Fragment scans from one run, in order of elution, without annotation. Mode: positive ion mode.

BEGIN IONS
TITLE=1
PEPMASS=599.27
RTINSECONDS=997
453.9186 6
520.4281 4
534.4832 100
END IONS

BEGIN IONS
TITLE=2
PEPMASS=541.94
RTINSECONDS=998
317.2296 38
435.7147 58
437.8594 62
469.2385 39
473.3717 45
522.5671 61
523.3998 100
524.6366 52
527.8440 50
533.3289 51
END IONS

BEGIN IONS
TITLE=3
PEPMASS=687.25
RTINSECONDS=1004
246.2521 28
247.2618 19
414.3172 24
441.2362 51
442.1981 100
540.0974 19
541.3474 84
542.3435 21
621.9999 12
622.8170 21
END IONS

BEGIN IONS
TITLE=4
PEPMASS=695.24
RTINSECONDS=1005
392.9467 20
441.3092 15
558.8126 18
567.2173 20
610.7067 26
620.8190 16
622.2421 27
630.0280 100
676.1948 81
677.4678 43
END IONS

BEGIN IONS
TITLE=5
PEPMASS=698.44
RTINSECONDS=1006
553.1630 9
553.8596 5
633.0547 5
633.9445 100
635.0782 4
END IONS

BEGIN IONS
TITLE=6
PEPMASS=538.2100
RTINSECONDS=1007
291.0824 25
292.1028 100
314.1672 58
316.2046 42
319.1683 53
319.9951 93
432.8540 30
433.9479 59
519.5953 20
520.3835 39
END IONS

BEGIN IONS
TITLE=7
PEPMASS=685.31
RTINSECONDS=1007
246.1667 54
413.2669 24
441.2520 100
512.2734 6
539.5125 4
540.2587 61
END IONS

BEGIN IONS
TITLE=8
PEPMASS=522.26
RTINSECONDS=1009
207.1515 4
276.1958 100
304.0527 19
314.1912 7
316.1342 48
418.0127 9
466.3795 3
END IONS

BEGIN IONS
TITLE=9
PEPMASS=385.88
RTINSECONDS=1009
160.1072 63
228.2063 38
233.0653 38
259.9544 74
281.9261 35
299.0195 54
348.2584 76
353.2722 34
367.1268 100
368.2373 43
END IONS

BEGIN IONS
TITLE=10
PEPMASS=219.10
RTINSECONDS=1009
89.0531 47
100.9070 4
107.1105 15
145.1315 100
162.8863 69
203.1243 14
END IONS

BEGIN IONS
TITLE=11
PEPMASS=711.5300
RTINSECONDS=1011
520.1765 5
523.2348 13
538.2117 54
609.1541 100
609.8969 5
646.6613 5
693.1178 8
693.7643 14
702.2683 53
702.9880 8
END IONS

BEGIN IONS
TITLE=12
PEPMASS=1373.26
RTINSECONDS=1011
1048.2460 7
1064.7100 10
1065.3655 25
1083.1564 13
1225.4478 5
1227.5935 14
1236.1807 5
1243.7090 10
1244.5543 100
1355.3407 29
END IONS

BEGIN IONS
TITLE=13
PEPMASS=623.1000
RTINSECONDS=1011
251.0079 11
488.8987 5
497.8440 8
524.1974 16
524.9161 22
533.2961 100
600.8976 18
604.7280 4
605.3865 16
614.0282 87
END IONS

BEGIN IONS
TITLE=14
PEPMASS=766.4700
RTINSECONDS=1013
291.9579 100
501.2904 68
506.0954 56
569.9753 69
610.9226 60
653.7964 71
679.3398 85
709.6644 76
738.3187 59
747.7714 80
END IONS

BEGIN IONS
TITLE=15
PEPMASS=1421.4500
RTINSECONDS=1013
555.1821 13
795.2509 32
813.2720 30
848.3618 13
866.2589 100
867.4314 9
884.4041 26
1385.3151 10
1403.4967 75
1404.5563 39
END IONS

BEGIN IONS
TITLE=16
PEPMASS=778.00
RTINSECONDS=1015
631.8351 3
632.8802 10
709.4185 8
710.0486 3
712.3020 13
713.5164 100
714.5240 4
END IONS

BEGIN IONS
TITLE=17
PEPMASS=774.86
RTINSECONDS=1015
335.0366 20
504.2505 24
560.4310 26
586.4246 20
647.2166 22
706.2130 100
707.0015 61
716.8790 32
730.1132 22
756.0582 34
END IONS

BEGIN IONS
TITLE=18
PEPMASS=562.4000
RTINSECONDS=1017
176.1321 13
241.0410 52
338.0925 100
339.2309 5
393.8702 8
END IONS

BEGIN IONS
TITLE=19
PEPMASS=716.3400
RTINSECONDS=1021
246.1349 49
413.2377 33
441.1355 100
491.4456 5
540.3270 9
547.2654 51
548.3503 11
END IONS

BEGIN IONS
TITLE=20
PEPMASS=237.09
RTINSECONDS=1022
121.1149 7
163.1529 21
181.1466 16
193.2051 20
194.0273 21
209.1819 8
213.1504 52
213.7930 100
END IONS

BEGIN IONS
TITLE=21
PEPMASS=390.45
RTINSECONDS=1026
152.1293 54
167.8963 20
190.1660 17
208.0922 100
241.3032 12
263.1541 9
306.8409 12
334.9778 9
345.3446 9
381.7354 17
END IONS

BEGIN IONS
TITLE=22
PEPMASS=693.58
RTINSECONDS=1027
472.8615 48
565.0898 53
567.4631 66
609.8166 69
621.8544 46
628.7454 100
643.5461 95
657.9387 63
663.0060 54
675.3917 71
END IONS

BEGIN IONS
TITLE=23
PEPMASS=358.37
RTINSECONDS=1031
135.0909 6
173.1280 5
191.0785 100
253.9303 5
340.3809 43
END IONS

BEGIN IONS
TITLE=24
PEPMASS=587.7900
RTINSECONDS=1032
216.0537 35
316.1761 40
387.4101 58
474.3780 37
497.5428 100
498.4049 57
523.2155 84
570.2701 67
578.1709 42
579.4384 31
END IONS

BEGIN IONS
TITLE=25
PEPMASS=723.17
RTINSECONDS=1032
587.0128 30
587.7505 18
606.6954 27
609.2153 44
610.2741 20
653.4995 20
657.5746 46
658.8596 21
673.2793 20
713.9154 100
END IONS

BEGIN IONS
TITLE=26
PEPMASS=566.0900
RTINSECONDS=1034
364.9875 8
366.1686 10
420.1668 4
450.1465 100
476.4680 9
547.5630 9
548.4041 41
END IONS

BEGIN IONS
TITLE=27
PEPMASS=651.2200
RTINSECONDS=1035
289.9167 6
292.7755 5
316.1982 100
432.1505 9
523.4800 5
524.1042 22
536.1075 45
578.3145 8
585.7072 23
605.5023 8
END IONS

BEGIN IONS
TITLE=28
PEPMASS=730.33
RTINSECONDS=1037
246.1525 46
413.3329 37
441.1375 100
540.1895 11
END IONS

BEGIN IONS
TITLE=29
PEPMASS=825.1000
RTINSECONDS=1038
507.2136 22
510.3439 32
545.6077 22
700.3275 30
709.9204 26
755.9225 35
759.1873 100
759.7938 45
805.7513 24
806.4192 34
END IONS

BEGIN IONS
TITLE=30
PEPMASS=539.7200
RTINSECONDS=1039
292.1371 50
293.0517 55
314.0482 28
315.1833 28
316.2318 22
319.8740 45
320.8885 100
434.2395 34
435.0954 72
521.2834 58
END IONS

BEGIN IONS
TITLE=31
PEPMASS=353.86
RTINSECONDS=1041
115.9527 23
128.1440 24
171.9793 19
238.7902 26
293.0317 29
293.9911 50
319.2383 25
321.9875 21
335.2729 95
336.3007 100
END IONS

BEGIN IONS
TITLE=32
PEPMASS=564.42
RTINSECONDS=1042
241.0497 9
242.0430 5
308.1488 13
338.1410 17
339.2058 20
380.1484 52
381.2404 5
492.2654 100
493.3732 17
546.2692 9
END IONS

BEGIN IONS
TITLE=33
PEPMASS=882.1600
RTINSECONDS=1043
628.7794 5
631.7042 6
744.6743 7
745.4811 6
752.7527 63
753.7030 22
808.8915 9
814.6327 8
817.1985 100
854.0017 7
END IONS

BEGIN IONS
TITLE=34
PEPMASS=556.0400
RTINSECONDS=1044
316.1358 21
317.1636 29
318.1425 5
335.8806 5
337.1260 5
537.1639 100
538.3594 14
END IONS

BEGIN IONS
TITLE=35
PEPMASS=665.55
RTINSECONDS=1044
532.3038 11
533.6658 23
547.2233 14
562.6705 18
567.2875 11
593.2972 100
594.4623 11
604.6725 12
648.5168 20
656.3873 28
END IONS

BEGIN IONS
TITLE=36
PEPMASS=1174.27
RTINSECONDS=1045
795.3801 5
813.5477 4
866.4327 44
884.4097 34
1027.4000 7
1028.2633 6
1044.8489 27
1045.4652 100
1156.3619 12
1157.4701 4
END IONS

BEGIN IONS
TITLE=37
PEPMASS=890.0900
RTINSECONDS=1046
643.4189 44
676.9929 100
727.0092 32
752.8860 95
753.5905 33
759.4031 49
820.5046 62
821.1193 46
824.7491 54
825.9489 32
END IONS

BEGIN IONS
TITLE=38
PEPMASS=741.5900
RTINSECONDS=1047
596.4814 18
667.7589 3
676.3765 3
677.0248 100
END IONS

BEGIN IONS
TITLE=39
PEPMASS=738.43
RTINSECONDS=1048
312.3757 21
465.9833 12
602.0504 38
611.3401 100
652.3965 13
669.5190 13
672.8872 20
682.5403 15
696.8174 15
719.5453 13
END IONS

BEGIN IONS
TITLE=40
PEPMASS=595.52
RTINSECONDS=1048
392.8860 19
394.0139 16
409.0658 36
478.2213 30
479.2821 100
480.2714 17
492.1075 16
493.2826 62
522.8562 16
577.3031 71
END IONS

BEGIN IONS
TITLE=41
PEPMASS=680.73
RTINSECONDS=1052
471.0174 32
520.1884 29
536.2389 32
544.3567 29
560.1017 32
578.5192 42
615.6670 47
658.1791 39
660.9139 100
662.2906 45
END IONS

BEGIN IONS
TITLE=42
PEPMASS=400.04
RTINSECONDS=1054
154.1124 25
181.9573 100
287.0696 8
295.7654 98
299.0976 5
316.0743 52
367.8903 7
380.8906 4
END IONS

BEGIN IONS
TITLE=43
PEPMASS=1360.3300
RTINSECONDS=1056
981.5193 7
1035.6160 4
1052.3313 24
1053.4742 19
1069.7865 7
1070.4192 24
1213.4489 19
1214.4060 19
1231.3680 100
1342.3574 8
END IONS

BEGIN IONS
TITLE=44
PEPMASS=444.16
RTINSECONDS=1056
197.8862 6
225.9570 20
316.1714 100
340.0269 13
426.2081 17
END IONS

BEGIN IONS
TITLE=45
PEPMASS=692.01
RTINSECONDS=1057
546.8878 9
613.2886 4
618.5995 35
619.4097 9
627.2794 100
627.9082 34
END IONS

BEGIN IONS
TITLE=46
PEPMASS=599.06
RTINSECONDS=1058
453.8692 7
520.4829 6
534.4188 100
END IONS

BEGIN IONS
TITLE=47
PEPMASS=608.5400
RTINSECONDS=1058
354.1727 16
362.3670 16
393.3561 15
408.4100 21
422.3451 24
442.1943 28
467.2498 45
534.1818 100
589.9882 15
590.8887 26
END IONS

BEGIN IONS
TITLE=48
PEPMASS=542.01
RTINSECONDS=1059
197.9423 26
295.9098 33
302.0485 32
303.3508 24
321.6716 30
323.0960 58
336.3629 64
467.9229 23
523.3307 100
524.3928 40
END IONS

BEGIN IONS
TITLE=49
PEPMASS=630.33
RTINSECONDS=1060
396.4565 68
531.3462 88
554.5995 68
570.0979 72
573.4996 100
583.7619 45
585.2673 49
586.3031 58
594.3918 50
622.1787 74
END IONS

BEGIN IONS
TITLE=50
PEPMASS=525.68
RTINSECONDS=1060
277.3203 75
278.0958 39
279.0854 42
303.1623 49
319.3278 55
421.4908 55
435.1770 86
452.0359 100
507.1519 78
507.9522 52
END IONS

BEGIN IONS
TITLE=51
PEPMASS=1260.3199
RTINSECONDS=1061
881.3748 5
899.3702 4
934.4457 3
952.3358 22
953.4294 13
970.3943 18
1113.4209 26
1114.3909 21
1131.3802 100
1242.4156 6
END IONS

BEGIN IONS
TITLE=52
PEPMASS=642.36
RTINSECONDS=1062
568.2818 12
569.0283 15
577.4315 100
END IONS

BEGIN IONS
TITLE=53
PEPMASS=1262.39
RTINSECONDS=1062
953.4148 31
954.4335 17
970.5516 18
971.4697 20
1113.6301 16
1114.5378 33
1115.4865 32
1131.6312 58
1132.4725 100
1133.5117 29
END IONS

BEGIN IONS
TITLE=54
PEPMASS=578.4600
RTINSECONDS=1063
176.0264 9
241.0465 42
242.1670 5
338.1510 100
339.1866 14
560.3195 7
END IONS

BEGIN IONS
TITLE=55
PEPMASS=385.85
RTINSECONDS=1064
189.7752 37
258.8724 43
285.0374 34
287.0943 35
290.2205 32
342.0795 100
353.0029 29
354.3131 60
355.3066 49
367.3249 95
END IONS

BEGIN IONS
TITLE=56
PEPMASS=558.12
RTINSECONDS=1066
302.1081 4
336.3331 4
358.1967 4
412.2870 12
442.1546 5
522.3904 12
524.1215 100
539.2397 19
540.2175 54
543.7031 6
END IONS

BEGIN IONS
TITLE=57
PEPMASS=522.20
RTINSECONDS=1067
207.1177 4
276.2094 100
303.9990 20
314.0556 8
316.0905 43
418.0463 9
END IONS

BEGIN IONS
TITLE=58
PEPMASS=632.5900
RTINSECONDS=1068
427.3981 5
519.7028 5
536.0421 12
558.5308 31
567.1608 100
572.4047 6
601.6553 8
611.4801 6
614.4584 6
623.6392 5
END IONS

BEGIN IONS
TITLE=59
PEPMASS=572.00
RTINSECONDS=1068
314.0334 10
316.1945 23
507.1719 18
523.9642 46
525.0060 13
537.4649 11
538.2113 47
541.9430 17
553.9442 100
554.9431 14
END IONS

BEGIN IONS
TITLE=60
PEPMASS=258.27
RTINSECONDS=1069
130.0787 100
225.8991 15
240.1843 9
END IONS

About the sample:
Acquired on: LTQ Advantage Max spectrometer
Method: LTQ Advantage Max
Run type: standard
Data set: Cyanobacteria, secondary metabolites
Accession: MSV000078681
